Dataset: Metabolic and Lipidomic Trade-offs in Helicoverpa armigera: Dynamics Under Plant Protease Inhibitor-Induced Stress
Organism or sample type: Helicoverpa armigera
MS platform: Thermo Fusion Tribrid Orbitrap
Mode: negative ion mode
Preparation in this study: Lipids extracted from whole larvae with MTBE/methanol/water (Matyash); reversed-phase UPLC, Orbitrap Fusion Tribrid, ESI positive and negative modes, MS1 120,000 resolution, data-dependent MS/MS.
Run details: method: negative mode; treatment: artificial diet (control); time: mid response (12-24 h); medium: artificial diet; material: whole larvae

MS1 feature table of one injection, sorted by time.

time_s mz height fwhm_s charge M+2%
355 310.1740 1.0e4 48 - -
355 857.5794 1.0e4 11 - -
355 489.3467 9.9e3 11 - -
355 587.4321 9.5e3 50 - -
355 959.1080 8.9e3 21 - -
355 221.1546 8.8e3 37 - -
355 527.3383 8.2e3 41 - -
357 613.3152 6.3e4 12 1 30
357 338.1974 4.6e4 54 - -
357 377.1640 3.5e4 18 - -
357 377.2730 3.0e4 34 - -
357 551.1828 2.0e4 23 - -
357 371.9010 2.0e4 175 - -
357 691.3316 1.9e4 16 1 -
357 600.2899 1.7e4 16 - -
357 687.1578 1.5e4 38 - -
357 485.0692 1.5e4 9 - -
357 535.3561 1.3e4 11 - -
357 603.1143 1.3e4 12 - -
357 429.2892 1.2e4 12 - -
357 499.3754 9.5e3 14 - -
357 257.0519 9.5e3 42 - -
357 438.2081 9.5e3 25 - -
358 361.1633 4.5e4 28 1 -
358 532.3023 2.4e4 16 1 -
358 640.3342 1.8e4 14 1 -
358 668.2776 1.5e4 14 - -
358 608.4620 1.3e4 90 - -
358 489.3046 1.3e4 11 - -
358 226.9659 1.3e4 159 - -
358 457.3284 1.2e4 14 - -
358 396.1563 8.5e3 26 - -
358 804.2520 8.2e3 7 - -
360 606.4461 3.1e4 52 - -
360 354.3014 2.5e4 11 - -
360 701.5120 1.2e4 15 1 -
360 736.2648 9.6e3 18 - -
362 722.5413 2.0e4 33 - -
362 615.3906 9.0e3 15 - -
365 466.3303 7.5e4 17 1 -
